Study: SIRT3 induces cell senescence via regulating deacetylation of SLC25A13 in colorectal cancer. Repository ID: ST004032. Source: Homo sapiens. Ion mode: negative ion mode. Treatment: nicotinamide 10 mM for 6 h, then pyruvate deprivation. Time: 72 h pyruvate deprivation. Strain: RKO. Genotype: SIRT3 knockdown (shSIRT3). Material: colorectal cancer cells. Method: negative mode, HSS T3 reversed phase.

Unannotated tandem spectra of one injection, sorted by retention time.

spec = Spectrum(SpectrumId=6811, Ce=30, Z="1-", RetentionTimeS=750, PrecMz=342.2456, ms2={59.012: 169, 63.961: 102, 115.919: 123, 136.963: 73, 297.242: 127, 298.249: 174, 315.024: 76, 315.252: 830, 331.212: 88, 342.246: 1000})

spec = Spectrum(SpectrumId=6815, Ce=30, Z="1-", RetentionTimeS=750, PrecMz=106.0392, ms2={64.017: 118, 65.013: 325, 106.039: 1000})

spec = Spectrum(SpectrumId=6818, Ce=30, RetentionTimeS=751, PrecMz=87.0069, ms2={59.012: 27, 68.044: 242, 87.007: 1000})

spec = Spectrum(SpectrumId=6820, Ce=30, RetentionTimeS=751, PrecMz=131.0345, ms2={65.013: 311, 67.028: 55, 69.033: 25, 77.013: 25, 85.028: 23, 87.043: 321, 89.013: 255, 90.008: 75, 91.028: 116, 98.937: 51, 105.044: 22, 113.924: 702, 115.919: 45, 131.034: 1000})

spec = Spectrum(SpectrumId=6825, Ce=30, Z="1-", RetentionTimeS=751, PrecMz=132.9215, ms2={100.932: 72, 107.034: 34, 115.919: 1000, 116.919: 140, 132.922: 96})

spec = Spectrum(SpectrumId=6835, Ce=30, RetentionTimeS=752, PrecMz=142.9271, ms2={65.013: 41, 72.092: 43, 78.917: 83, 89.916: 37, 98.937: 179, 99.043: 63, 99.924: 57, 100.075: 210, 102.054: 55, 113.924: 1000, 116.023: 91})

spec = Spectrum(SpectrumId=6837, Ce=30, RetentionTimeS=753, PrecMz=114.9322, ms2={99.924: 1000, 114.932: 75})

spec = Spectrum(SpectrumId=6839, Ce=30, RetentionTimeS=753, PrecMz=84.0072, ms2={57.992: 48, 68.954: 1000})

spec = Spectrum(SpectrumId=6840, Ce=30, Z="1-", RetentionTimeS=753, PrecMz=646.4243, ms2={99.924: 680, 100.924: 36, 115.919: 49, 116.927: 33, 281.247: 329, 282.252: 29, 364.170: 835, 365.172: 164, 382.179: 26, 390.372: 30, 397.168: 51, 646.424: 1000})

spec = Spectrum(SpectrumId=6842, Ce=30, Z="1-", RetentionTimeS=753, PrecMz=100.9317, ms2={99.924: 462, 100.902: 8, 100.924: 147, 100.932: 1000})

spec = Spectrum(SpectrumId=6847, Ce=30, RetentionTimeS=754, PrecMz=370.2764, ms2={125.095: 97, 141.090: 38, 171.101: 1000, 181.121: 43, 182.117: 405, 185.117: 50, 199.132: 39, 293.211: 126, 297.242: 943, 298.246: 111, 306.243: 112, 311.221: 635, 312.223: 49, 340.249: 47})

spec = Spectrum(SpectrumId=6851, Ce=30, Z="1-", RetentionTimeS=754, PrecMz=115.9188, ms2={99.924: 198, 100.924: 15, 115.919: 1000})
